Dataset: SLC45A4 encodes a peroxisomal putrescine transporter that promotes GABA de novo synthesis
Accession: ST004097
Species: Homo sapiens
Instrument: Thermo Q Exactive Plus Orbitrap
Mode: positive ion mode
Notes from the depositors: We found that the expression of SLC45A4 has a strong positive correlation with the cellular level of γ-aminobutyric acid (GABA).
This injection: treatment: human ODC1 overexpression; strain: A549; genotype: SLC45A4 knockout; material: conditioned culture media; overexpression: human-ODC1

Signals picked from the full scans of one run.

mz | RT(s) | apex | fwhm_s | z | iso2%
395.239 | 120 | 1.0e5 | 4 | - | -
349.122 | 120 | 9.2e4 | 4 | - | -
401.262 | 120 | 9.0e4 | 4 | - | -
168.102 | 120 | 8.6e4 | 12 | - | -
305.158 | 120 | 8.5e4 | 6 | - | -
368.254 | 120 | 8.4e4 | 4 | - | -
150.055 | 120 | 7.5e4 | 5 | - | -
200.237 | 120 | 7.5e4 | 6 | - | -
167.118 | 120 | 6.4e4 | 7 | - | -
82.053 | 120 | 6.2e4 | 226 | - | -
490.286 | 120 | 6.0e4 | 4 | - | -
724.469 | 120 | 5.9e4 | 2 | - | -
653.929 | 120 | 5.5e4 | 4 | - | -
141.102 | 120 | 5.1e4 | 8 | - | -
205.033 | 120 | 5.0e4 | 5 | - | -
181.134 | 120 | 4.7e4 | 26 | - | -
155.154 | 120 | 4.7e4 | 4 | - | -
240.196 | 120 | 4.6e4 | 14 | - | -
202.144 | 120 | 4.0e4 | 70 | - | -
335.106 | 120 | 1.9e5 | 4 | - | -
399.250 | 120 | 1.9e5 | 21 | 2 | -
652.412 | 120 | 1.9e5 | 4 | - | -
261.131 | 120 | 1.9e5 | 5 | - | -
472.276 | 120 | 1.8e5 | 4 | - | -
230.079 | 120 | 1.7e5 | 8 | - | -
692.406 | 120 | 1.6e5 | 4 | 1 | -
270.155 | 120 | 1.6e5 | 6 | - | -
297.217 | 120 | 1.6e5 | 5 | - | -
377.233 | 120 | 1.5e5 | 4 | 2 | -
421.260 | 120 | 1.5e5 | 5 | 2 | -
522.356 | 120 | 1.4e5 | 4 | - | -
415.278 | 120 | 1.3e5 | 4 | - | -
548.364 | 120 | 1.3e5 | 4 | - | -
696.438 | 120 | 1.2e5 | 4 | - | -
172.058 | 120 | 1.0e5 | 11 | - | -
357.236 | 120 | 1.0e5 | 4 | - | -
459.304 | 120 | 1.0e5 | 4 | - | -
321.131 | 120 | 9.7e4 | 4 | - | -
296.171 | 120 | 9.5e4 | 6 | - | -
393.265 | 120 | 9.0e4 | 5 | - | -
763.492 | 120 | 8.9e4 | 5 | - | -
481.317 | 120 | 8.8e4 | 4 | - | -
741.981 | 120 | 8.6e4 | 4 | - | -
465.286 | 120 | 8.3e4 | 3 | - | -
327.201 | 120 | 7.9e4 | 5 | - | -
680.444 | 120 | 7.9e4 | 4 | - | -
308.185 | 120 | 7.8e4 | 4 | - | -
174.149 | 120 | 7.2e4 | 4 | - | -
384.223 | 120 | 6.9e4 | 5 | - | -
347.083 | 120 | 6.6e4 | 3 | - | -
84.056 | 120 | 6.1e4 | 6 | - | -
423.275 | 120 | 6.0e4 | 6 | - | -
740.465 | 120 | 5.9e4 | 4 | - | -
631.414 | 120 | 5.8e4 | 4 | - | -
332.183 | 120 | 5.8e4 | 5 | - | -
227.175 | 120 | 5.6e4 | 6 | - | -
340.197 | 120 | 5.4e4 | 8 | - | -
182.190 | 120 | 5.4e4 | 3 | - | -
355.220 | 120 | 5.3e4 | 3 | - | -
245.267 | 120 | 4.9e4 | 3 | - | -
267.144 | 120 | 4.2e4 | 89 | - | -
188.128 | 120 | 4.1e4 | 7 | - | -
172.170 | 120 | 4.1e4 | 4 | - | -
209.103 | 121 | 1.7e5 | 7 | - | -
443.272 | 121 | 1.1e5 | 5 | 2 | -
275.110 | 121 | 9.1e4 | 11 | - | -
399.178 | 121 | 4.3e4 | 67 | - | -
241.095 | 121 | 4.2e4 | 21 | - | -
353.091 | 121 | 6.1e4 | 3 | - | -
201.976 | 121 | 4.9e4 | 40 | - | -
107.967 | 121 | 2.0e5 | 26 | - | -
163.100 | 121 | 6.4e4 | 9 | - | -
226.180 | 122 | 1.6e5 | 14 | - | -
225.030 | 122 | 8.6e4 | 8 | - | -
213.153 | 122 | 4.7e4 | 7 | - | -
518.319 | 122 | 4.1e4 | 2 | - | -
244.191 | 122 | 9.3e4 | 11 | - | -
182.139 | 122 | 4.1e4 | 67 | - | -
203.223 | 124 | 7.5e4 | 59 | - | -
185.021 | 124 | 6.0e4 | 72 | - | -
151.197 | 125 | 8.7e4 | 59 | - | -
150.179 | 125 | 7.1e4 | 46 | - | -
225.072 | 125 | 6.8e4 | 68 | - | -
183.062 | 125 | 5.2e4 | 67 | - | -
147.169 | 127 | 1.1e5 | 46 | - | -
167.049 | 127 | 1.1e5 | 71 | - | -
127.123 | 127 | 5.3e4 | 147 | - | -
166.055 | 127 | 4.3e4 | 42 | - | -
129.139 | 127 | 9.6e4 | 46 | - | -
177.038 | 127 | 4.8e4 | 62 | - | -
166.052 | 128 | 9.7e4 | 68 | - | -
256.014 | 128 | 3.8e4 | 5 | - | -
200.034 | 128 | 8.9e4 | 64 | - | -
248.170 | 128 | 5.4e4 | 83 | - | -
241.116 | 128 | 3.7e4 | 6 | - | -
175.001 | 129 | 1.9e5 | 66 | - | -
184.057 | 129 | 4.9e4 | 62 | - | -
180.978 | 129 | 6.8e4 | 63 | - | -
253.044 | 130 | 7.9e4 | 68 | - | -
239.978 | 130 | 5.2e4 | 62 | - | -
105.070 | 130 | 4.0e4 | 3 | - | -
258.030 | 130 | 4.8e4 | 63 | - | -
181.015 | 131 | 5.2e4 | 65 | - | -
115.123 | 132 | 9.1e4 | 19 | - | -
184.046 | 132 | 5.3e4 | 68 | - | -
89.054 | 133 | 5.1e4 | 71 | - | -
496.304 | 134 | 1.0e5 | 11 | - | -
585.360 | 134 | 4.6e4 | 6 | - | -
540.331 | 134 | 1.7e5 | 11 | - | -
158.013 | 134 | 6.6e4 | 68 | - | -
159.970 | 134 | 4.5e4 | 63 | - | -
672.409 | 135 | 1.5e5 | 9 | 2 | -
518.317 | 135 | 1.4e5 | 10 | 2 | -
540.832 | 135 | 8.2e4 | 9 | - | -
302.196 | 135 | 3.9e4 | 40 | - | -
606.370 | 136 | 2.0e5 | 9 | 1 | -
562.343 | 136 | 2.0e5 | 9 | 2 | -
628.383 | 136 | 1.8e5 | 10 | 2 | -
650.396 | 136 | 1.6e5 | 10 | 2 | -
716.435 | 136 | 7.2e4 | 11 | 2 | -
452.278 | 136 | 4.2e4 | 8 | - | -
210.019 | 136 | 3.9e4 | 61 | - | -
584.357 | 136 | 1.8e5 | 13 | 2 | -
694.422 | 136 | 1.1e5 | 13 | - | -
738.448 | 136 | 5.8e4 | 7 | 2 | -
227.991 | 136 | 4.4e4 | 61 | - | -
176.139 | 136 | 1.5e5 | 65 | - | -
176.997 | 136 | 7.8e4 | 65 | - | -
474.291 | 136 | 7.7e4 | 8 | 2 | -
222.005 | 137 | 1.8e5 | 64 | - | -
538.881 | 137 | 1.5e5 | 5 | - | -
606.871 | 137 | 1.2e5 | 10 | - | -
199.039 | 137 | 9.2e4 | 71 | - | -
563.346 | 137 | 4.4e4 | 8 | - | -
168.138 | 137 | 3.8e4 | 4 | - | -
694.923 | 137 | 7.6e4 | 9 | - | -
496.806 | 137 | 5.4e4 | 9 | - | -
430.265 | 137 | 4.0e4 | 5 | - | -
673.412 | 137 | 4.1e4 | 8 | - | -
202.001 | 138 | 6.6e4 | 68 | - | -
242.053 | 138 | 4.0e4 | 64 | - | -
262.982 | 138 | 3.8e4 | 59 | - | -
167.093 | 138 | 1.5e5 | 8 | - | -
140.068 | 139 | 4.3e4 | 64 | - | -
134.060 | 142 | 5.1e4 | 10 | - | -
183.161 | 142 | 3.7e4 | 9 | - | -
100.087 | 144 | 4.6e4 | 71 | - | -
124.024 | 145 | 3.9e4 | 65 | - | -
128.954 | 148 | 5.0e4 | 59 | - | -
167.082 | 149 | 7.0e4 | 12 | - | -
598.915 | 149 | 4.0e4 | 6 | - | -
150.055 | 153 | 1.7e5 | 9 | - | -
169.069 | 153 | 5.1e4 | 8 | - | -
101.108 | 153 | 4.7e4 | 9 | - | -
240.180 | 155 | 4.1e4 | 35 | - | -
282.118 | 155 | 3.9e4 | 66 | - | -
219.110 | 155 | 6.2e4 | 64 | - | -
393.298 | 155 | 4.4e4 | 65 | - | -
133.983 | 157 | 1.2e5 | 61 | - | -
538.881 | 159 | 1.7e5 | 2 | - | -
570.940 | 159 | 8.3e4 | 13 | - | -
256.014 | 159 | 4.1e4 | 5 | - | -
369.311 | 160 | 4.0e4 | 8 | - | -
121.065 | 163 | 4.8e4 | 232 | - | -
335.181 | 163 | 4.5e4 | 67 | - | -
268.104 | 163 | 4.2e4 | 7 | - | -
204.102 | 163 | 4.9e4 | 23 | - | -
197.968 | 164 | 4.6e4 | 67 | - | -
338.108 | 165 | 3.9e4 | 65 | - | -
535.883 | 166 | 1.5e5 | 3 | - | -
256.014 | 166 | 4.1e4 | 3 | - | -
159.028 | 167 | 1.7e5 | 7 | - | -
650.396 | 169 | 4.2e4 | 17 | - | -
162.907 | 170 | 9.8e4 | 64 | - | -
301.056 | 170 | 5.2e4 | 70 | - | -
528.180 | 171 | 5.4e4 | 11 | - | -
240.028 | 175 | 5.6e4 | 66 | - | -
192.123 | 175 | 3.9e4 | 34 | - | -
121.040 | 176 | 5.2e4 | 28 | - | -
199.073 | 178 | 3.8e4 | 115 | - | -
246.170 | 179 | 6.9e4 | 16 | - | -
214.988 | 180 | 1.9e5 | 1 | - | -
595.935 | 180 | 1.5e5 | 2 | - | -
588.959 | 180 | 1.5e5 | 2 | - | -
619.882 | 180 | 1.4e5 | 1 | - | -
555.890 | 180 | 7.8e4 | 3 | - | -
550.915 | 180 | 6.6e4 | 3 | - | -
256.014 | 180 | 6.5e4 | 4 | - | -
141.983 | 180 | 6.0e4 | 67 | - | -
179.118 | 181 | 3.9e4 | 12 | - | -
203.995 | 183 | 4.8e4 | 66 | - | -
354.264 | 184 | 4.1e4 | 141 | - | -
211.137 | 185 | 3.8e4 | 12 | - | -
187.058 | 187 | 6.2e4 | 4 | - | -
163.983 | 187 | 4.0e4 | 63 | - | -
392.265 | 187 | 3.9e4 | 7 | - | -
650.396 | 187 | 3.8e4 | 7 | - | -
80.948 | 187 | 1.9e5 | 9 | - | -
198.011 | 187 | 1.3e5 | 30 | - | -
156.984 | 187 | 1.2e5 | 30 | - | -
